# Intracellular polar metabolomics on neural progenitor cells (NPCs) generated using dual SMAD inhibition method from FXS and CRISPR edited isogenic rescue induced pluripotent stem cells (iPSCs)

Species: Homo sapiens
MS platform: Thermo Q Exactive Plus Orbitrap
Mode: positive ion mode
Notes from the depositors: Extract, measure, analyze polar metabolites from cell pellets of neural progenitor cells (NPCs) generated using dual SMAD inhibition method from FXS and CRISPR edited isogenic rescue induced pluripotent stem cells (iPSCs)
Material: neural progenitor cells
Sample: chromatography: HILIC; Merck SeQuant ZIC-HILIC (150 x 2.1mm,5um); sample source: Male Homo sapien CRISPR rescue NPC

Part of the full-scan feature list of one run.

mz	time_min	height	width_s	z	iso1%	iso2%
154.058	8.00	9.0e5	11	-	-	-
130.050	8.03	7.6e6	4	-	-	-
132.090	8.03	8.5e5	14	-	-	-
335.094	8.03	7.5e5	24	-	-	-
132.062	8.03	7.0e5	16	-	-	-
178.071	8.05	2.2e6	11	1	12	-
124.087	8.05	2.2e6	37	-	-	-
87.092	8.05	2.1e6	60	1	7	-
234.077	8.05	1.5e6	44	1	12	-
129.066	8.07	3.2e7	13	1	5	1
114.066	8.07	2.2e7	6	-	-	-
133.080	8.07	1.6e7	6	-	-	-
104.107	8.07	1.3e7	11	1	7	-
140.118	8.07	2.9e6	34	-	-	-
261.126	8.07	2.6e6	11	1	14	-
72.081	8.07	1.9e6	44	-	-	-
195.113	8.07	1.5e6	27	-	-	-
152.118	8.07	1.3e6	33	-	-	-
203.175	8.07	1.2e6	31	-	-	-
127.087	8.07	1.2e6	60	-	-	-
86.097	8.07	1.2e6	16	-	-	-
212.139	8.07	1.1e6	27	-	-	-
177.102	8.07	1.1e6	24	-	-	-
170.032	8.07	9.9e5	14	-	-	-
230.150	8.07	9.3e5	31	-	-	-
152.022	8.07	7.0e5	11	-	-	-
84.045	8.10	1.5e7	4	-	-	-
83.061	8.10	4.8e6	16	1	5	-
104.118	8.10	3.9e6	20	1	6	-
131.053	8.10	3.3e6	4	-	-	-
110.071	8.10	2.7e6	9	-	-	-
110.027	8.10	1.4e6	4	-	-	-
218.150	8.10	9.4e5	13	-	-	-
156.042	8.10	8.4e5	34	-	-	-
405.209	8.10	7.9e5	14	-	-	-
169.058	8.12	5.5e6	18	1	5	-
151.048	8.12	1.1e6	18	-	-	-
131.118	8.14	1.5e7	16	1	7	-
101.071	8.14	5.1e6	6	-	-	-
147.068	8.14	7.5e5	11	-	-	-
130.045	8.17	1.9e6	8	-	-	-
229.118	8.17	8.9e5	13	1	12	-
130.054	8.19	1.9e6	14	-	-	-
147.070	8.19	1.7e6	8	-	-	-
147.081	8.19	1.5e6	11	-	-	-
130.056	8.19	9.3e5	13	-	-	-
147.084	8.19	8.7e5	13	-	-	-
153.066	8.19	7.3e5	20	-	-	-
84.045	8.21	6.6e7	8	1	5	-
110.027	8.21	1.0e7	13	1	3	5
171.076	8.21	6.9e6	14	1	9	-
146.081	8.21	8.9e5	17	-	-	-
147.076	8.24	3.0e8	14	1	0	1
130.050	8.24	2.9e8	14	1	6	1
84.045	8.24	7.3e7	14	1	5	-
148.080	8.24	1.6e7	14	1	1	1
123.055	8.24	1.4e7	17	1	6	-
101.071	8.24	7.1e6	10	1	4	-
86.060	8.24	2.6e6	26	-	-	-
148.073	8.24	2.5e6	13	-	-	-
102.055	8.24	1.5e6	16	-	-	-
92.017	8.24	1.2e6	11	-	-	-
131.047	8.24	1.0e6	14	-	-	-
664.116	8.26	1.3e7	13	1	27	6
332.561	8.26	2.6e6	13	2	21	-
146.092	8.26	2.4e6	14	-	-	-
345.213	8.26	8.2e5	16	1	13	-
542.068	8.26	7.0e5	11	1	23	-
130.045	8.31	1.6e6	16	-	-	-
133.061	8.33	3.9e6	13	1	5	-
250.051	8.33	1.5e6	27	-	-	-
365.105	8.36	4.5e6	9	1	14	-
104.119	8.36	2.9e6	20	-	-	-
473.119	8.40	9.3e5	13	1	17	-
114.066	8.43	1.2e6	20	-	-	-
126.103	8.43	1.1e6	18	-	-	-
165.102	8.43	8.4e5	17	-	-	-
74.097	8.45	6.5e6	43	-	-	-
113.108	8.45	3.1e6	18	-	-	-
90.055	8.45	1.5e6	9	-	-	-
164.118	8.45	1.2e6	16	-	-	-
148.060	8.45	1.2e6	4	-	-	-
129.102	8.45	7.8e5	37	-	-	-
361.182	8.50	2.1e6	13	1	16	-
202.071	8.50	1.1e6	11	-	-	-
87.044	8.50	8.6e5	7	-	-	-
125.071	8.52	1.2e6	38	-	-	-
308.091	8.55	8.1e7	13	1	10	4
104.071	8.55	3.1e6	10	1	7	-
179.048	8.55	2.2e6	13	-	-	-
330.073	8.57	8.4e6	14	1	10	4
180.032	8.57	1.9e6	13	1	8	-
346.046	8.57	9.3e5	14	-	-	-
76.040	8.57	8.6e5	6	-	-	-
233.059	8.57	8.4e5	11	-	-	-
245.059	8.57	7.3e5	13	-	-	-
88.076	8.59	1.1e7	13	-	-	-
105.103	8.59	1.0e7	35	-	-	-
122.081	8.59	7.3e6	18	-	-	-
106.050	8.59	1.9e6	11	-	-	-
113.108	8.62	2.5e6	21	-	-	-
148.060	8.66	1.8e8	11	1	6	1
130.050	8.66	7.4e7	11	1	6	1
84.045	8.66	4.5e7	11	1	5	-
399.144	8.66	1.4e7	8	1	16	3
102.055	8.66	1.3e7	10	1	5	-
118.061	8.66	4.9e6	10	-	-	-
250.093	8.66	3.1e6	27	-	-	-
171.076	8.66	2.3e6	10	-	-	-
86.097	8.66	1.4e6	6	-	-	-
298.096	8.66	1.3e6	13	-	-	-
340.027	8.66	1.2e6	8	-	-	-
216.063	8.66	1.1e6	10	-	-	-
131.034	8.66	9.2e5	13	-	-	-
114.103	8.66	8.3e5	10	-	-	-
513.139	8.66	7.2e5	8	-	-	-
85.029	8.66	6.8e5	11	-	-	-
149.057	8.69	8.2e5	10	-	-	-
222.029	8.71	1.2e6	14	-	-	-
263.054	8.71	1.0e6	30	-	-	-
184.054	8.71	7.6e5	14	-	-	-
98.984	8.73	1.4e6	7	-	-	-
582.210	8.73	8.3e5	10	-	-	-
104.107	8.76	9.0e6	10	-	-	-
86.097	8.76	5.3e6	7	-	-	-
125.000	8.76	3.8e6	8	-	-	-
184.086	8.76	1.8e6	17	-	-	-
184.056	8.76	1.5e6	11	-	-	-
184.050	8.76	1.3e6	16	-	-	-
264.047	8.76	9.5e5	26	-	-	-
206.055	8.78	3.4e6	23	1	6	-
185.070	8.78	3.3e6	14	1	7	-
184.073	8.80	1.0e9	16	1	5	1
367.139	8.80	8.9e7	13	1	10	2
262.050	8.80	2.9e7	30	-	-	-
427.105	8.80	9.0e6	16	1	13	3
74.097	8.80	5.2e6	7	-	-	-
550.205	8.80	2.5e6	10	1	18	-
98.984	8.80	1.5e6	10	-	-	-
395.160	8.80	1.4e6	21	1	15	-
134.045	8.83	3.9e6	7	1	5	-
389.121	8.83	1.1e6	17	-	-	-
88.040	8.85	9.4e5	14	-	-	-
183.995	8.85	7.5e5	4	-	-	-
263.049	8.90	8.2e5	28	-	-	-
104.107	8.92	1.8e7	18	-	-	-
88.076	8.97	6.7e6	27	-	-	-
192.032	9.02	1.9e6	13	1	8	5
428.036	9.02	1.3e6	16	1	15	-
138.055	9.02	1.0e6	6	-	-	-
146.027	9.04	9.3e5	11	-	-	-
310.113	9.04	9.2e5	11	1	15	-
489.114	9.07	1.4e6	10	1	18	-
340.028	9.07	1.0e6	21	1	13	-
114.066	9.09	2.5e7	13	1	4	-
86.097	9.09	1.0e7	7	1	5	-
212.043	9.09	7.5e6	11	1	4	2
113.108	9.09	3.5e6	54	-	-	-
132.077	9.09	3.4e6	11	1	4	-
138.102	9.09	1.7e6	7	1	9	-
147.076	9.09	1.5e6	17	1	8	-
245.113	9.09	1.4e6	14	1	9	-
90.092	9.09	1.4e6	117	1	5	-
227.125	9.09	8.4e5	13	-	-	-
608.088	9.11	3.5e6	13	1	19	6
405.009	9.11	8.4e5	11	-	-	-
112.051	9.11	7.4e5	21	-	-	-
204.087	9.14	4.6e6	13	1	9	-
138.055	9.14	3.1e6	11	1	7	-
144.065	9.14	1.1e6	11	-	-	-
74.097	9.18	6.9e6	24	-	-	-
104.071	9.23	9.5e5	7	1	6	-
140.118	9.28	8.1e6	19	1	7	-
141.102	9.28	2.8e6	19	1	9	-
124.087	9.28	1.9e6	58	-	-	-
125.071	9.28	1.2e6	30	-	-	-
231.097	9.28	1.2e6	13	1	9	-
130.159	9.28	7.4e5	17	-	-	-
167.081	9.28	7.2e5	16	1	8	-
104.107	9.30	2.3e7	4	-	-	-
138.103	9.30	1.5e6	36	-	-	-
105.102	9.33	8.2e6	9	1	5	-
74.097	9.33	6.9e6	17	-	-	-
88.076	9.35	9.5e6	11	1	5	-
104.118	9.35	1.1e6	10	-	-	-
87.092	9.35	7.9e5	11	-	-	-
72.081	9.37	1.1e6	30	1	6	-
283.045	9.42	1.5e6	11	-	-	-
142.026	9.45	1.1e7	16	1	2	1
104.107	9.47	4.1e7	19	-	-	-
123.055	9.54	5.0e6	43	-	-	-
114.091	9.61	3.9e6	9	-	-	-
223.074	9.64	2.1e6	13	1	9	5
74.097	9.68	6.7e6	11	-	-	-
131.118	9.71	1.3e7	20	1	7	-
126.055	9.71	1.3e6	27	1	9	-
125.071	9.71	1.0e6	11	-	-	-
114.092	9.73	5.7e6	13	1	7	-
130.159	9.73	7.3e5	36	-	-	-
447.067	9.76	9.4e5	11	1	14	-
324.059	9.78	9.0e5	11	1	11	-
104.107	9.88	7.7e7	13	1	5	-
74.097	9.88	7.1e6	17	-	-	-
125.071	9.88	1.1e6	27	-	-	-
405.009	9.92	4.8e6	11	1	10	3
584.088	9.92	1.3e6	11	1	19	6
508.003	9.95	9.2e6	16	1	12	3
529.971	9.95	1.5e6	16	1	24	15
136.062	9.97	1.8e7	76	1	5	-
113.108	9.97	2.4e6	9	-	-	-
422.035	9.97	1.4e6	13	1	10	-
144.048	9.97	1.0e6	10	-	-	-
366.096	10.04	1.1e8	13	1	13	4
237.054	10.04	2.8e6	11	1	9	5
291.130	10.04	9.2e5	11	1	13	-
265.111	10.07	7.9e6	24	1	12	4
122.071	10.07	3.2e6	27	1	6	-
388.078	10.07	9.1e5	14	1	18	-
74.097	10.09	6.5e6	9	-	-	-
137.065	10.11	9.4e5	76	-	-	-
706.225	10.14	8.9e5	19	-	-	-
706.368	10.14	7.6e5	21	-	-	-
617.822	10.14	7.6e5	19	2	74	-
617.947	10.16	1.3e6	14	-	-	-
618.073	10.16	1.1e6	17	-	-	-
706.081	10.16	9.8e5	16	-	-	-
618.198	10.16	8.9e5	16	-	-	-
705.938	10.16	8.4e5	16	-	-	-
104.071	10.21	8.2e5	37	-	-	-
148.060	10.23	1.0e7	11	1	6	1
287.087	10.23	8.7e5	10	1	12	-
305.097	10.26	2.0e7	11	1	12	2
350.155	10.26	1.2e7	13	1	13	2
130.050	10.26	2.1e6	10	1	6	-
84.045	10.26	1.4e6	13	1	5	-
327.079	10.26	1.3e6	11	1	12	-
104.107	10.33	8.2e6	22	-	-	-
124.087	10.33	1.6e6	189	-	-	-
74.097	10.35	7.0e6	66	-	-	-
88.076	10.40	4.4e6	29	-	-	-
126.055	10.45	1.0e6	144	-	-	-
242.642	10.47	1.0e6	17	2	24	-
528.149	10.47	9.3e5	12	1	22	-
710.363	10.57	1.5e6	19	-	-	-
203.150	10.57	1.3e6	17	1	9	-
710.077	10.59	3.0e6	19	-	-	-
709.790	10.59	2.4e6	20	1	8	-
621.318	10.59	7.9e5	20	-	-	-
621.443	10.59	7.6e5	17	-	-	-
709.933	10.61	2.9e6	19	-	-	-
165.102	10.61	2.2e6	35	1	11	-
164.118	10.61	1.6e6	35	-	-	-
828.422	10.61	1.1e6	17	-	-	-
709.647	10.61	9.5e5	19	1	55	-
710.506	10.61	8.7e5	17	-	-	-
182.129	10.61	8.1e5	63	-	-	-
710.220	10.64	2.4e6	20	-	-	-
828.088	10.64	1.5e6	17	1	7	-
827.921	10.64	1.5e6	14	3	105	-
88.076	10.71	4.6e6	13	-	-	-
613.159	10.78	4.4e6	12	1	24	9
307.083	10.78	7.3e5	13	2	25	-
88.076	10.83	4.4e6	17	-	-	-
249.071	10.86	1.4e6	12	1	8	-
484.975	10.95	1.9e6	17	1	11	4
502.002	10.95	7.1e5	17	1	12	-
104.107	11.12	2.6e6	9	-	-	-
104.071	11.12	8.9e5	138	-	-	-
88.076	11.14	4.9e6	23	-	-	-
189.160	11.29	2.6e6	16	1	10	-
104.107	11.29	2.0e6	20	-	-	-
306.093	11.33	9.7e5	12	1	11	-
424.101	11.53	7.8e5	12	1	16	-
90.092	11.55	1.1e6	94	-	-	-
369.249	11.55	8.0e5	20	1	20	-
104.107	11.58	2.0e6	38	-	-	-
105.102	11.67	2.7e6	75	-	-	-
250.038	11.87	8.9e5	13	1	8	5
74.097	11.96	6.8e6	10	-	-	-
88.076	12.25	5.6e6	23	-	-	-
105.102	12.28	3.3e6	41	-	-	-
90.092	12.42	9.7e5	9	-	-	-
322.076	12.49	3.6e7	13	1	12	2
367.134	12.49	1.6e7	14	1	14	3
304.066	12.49	4.8e6	12	1	13	-
147.113	12.49	4.1e6	20	1	7	-
130.086	12.49	2.6e6	12	-	-	-
276.071	12.49	1.7e6	13	1	11	-
286.055	12.49	1.5e6	13	1	13	-
344.058	12.52	8.9e6	13	1	11	3
84.081	12.52	1.5e6	23	1	7	-
665.127	12.52	1.5e6	12	1	26	6
258.060	12.52	1.0e6	13	1	12	-
194.045	12.52	9.2e5	13	1	9	-
212.055	12.52	7.3e5	12	1	9	-
137.071	12.54	7.6e7	24	1	0	-
138.074	12.54	5.6e6	24	1	3	-
246.181	12.54	2.0e6	19	1	13	-
74.097	12.64	7.5e6	23	-	-	-
88.076	12.66	6.0e6	13	-	-	-
105.102	12.66	3.2e6	16	-	-	-
175.119	12.68	1.0e6	4	-	-	-
123.055	12.71	6.2e6	196	-	-	-
90.092	12.73	9.7e5	13	-	-	-
74.097	12.83	7.5e6	6	-	-	-
90.092	12.83	1.3e6	14	-	-	-
74.097	12.95	7.7e6	10	-	-	-
175.119	13.00	4.2e7	22	1	7	-
130.097	13.02	1.0e6	20	-	-	-
88.076	13.07	6.9e6	27	-	-	-
105.102	13.07	4.5e6	45	-	-	-
176.116	13.07	6.8e5	20	1	7	-
74.097	13.19	7.7e6	16	-	-	-
112.087	13.19	2.2e6	36	-	-	-
88.076	13.36	6.5e6	12	-	-	-
74.097	13.38	7.8e6	12	-	-	-
74.097	13.50	7.6e6	12	-	-	-
88.076	13.50	6.8e6	12	-	-	-
88.076	13.72	6.8e6	7	-	-	-
74.097	13.77	7.9e6	23	-	-	-
88.076	13.89	7.0e6	14	-	-	-
88.076	14.32	7.2e6	29	-	-	-
74.097	14.44	8.2e6	68	-	-	-
105.102	14.49	5.4e6	65	-	-	-
105.102	14.73	5.3e6	16	-	-	-
105.102	14.98	5.6e6	13	-	-	-
123.055	15.17	7.0e6	155	-	-	-
74.097	15.27	8.6e6	22	-	-	-
88.076	15.27	8.0e6	48	-	-	-
105.102	15.27	5.8e6	13	-	-	-
105.102	15.70	6.0e6	12	-	-	-
74.097	15.87	8.9e6	35	-	-	-
105.102	16.09	6.0e6	7	-	-	-
74.097	16.13	9.2e6	22	-	-	-
88.076	16.13	8.6e6	35	-	-	-
74.097	16.26	8.8e6	16	-	-	-
105.102	16.33	6.9e6	9	-	-	-
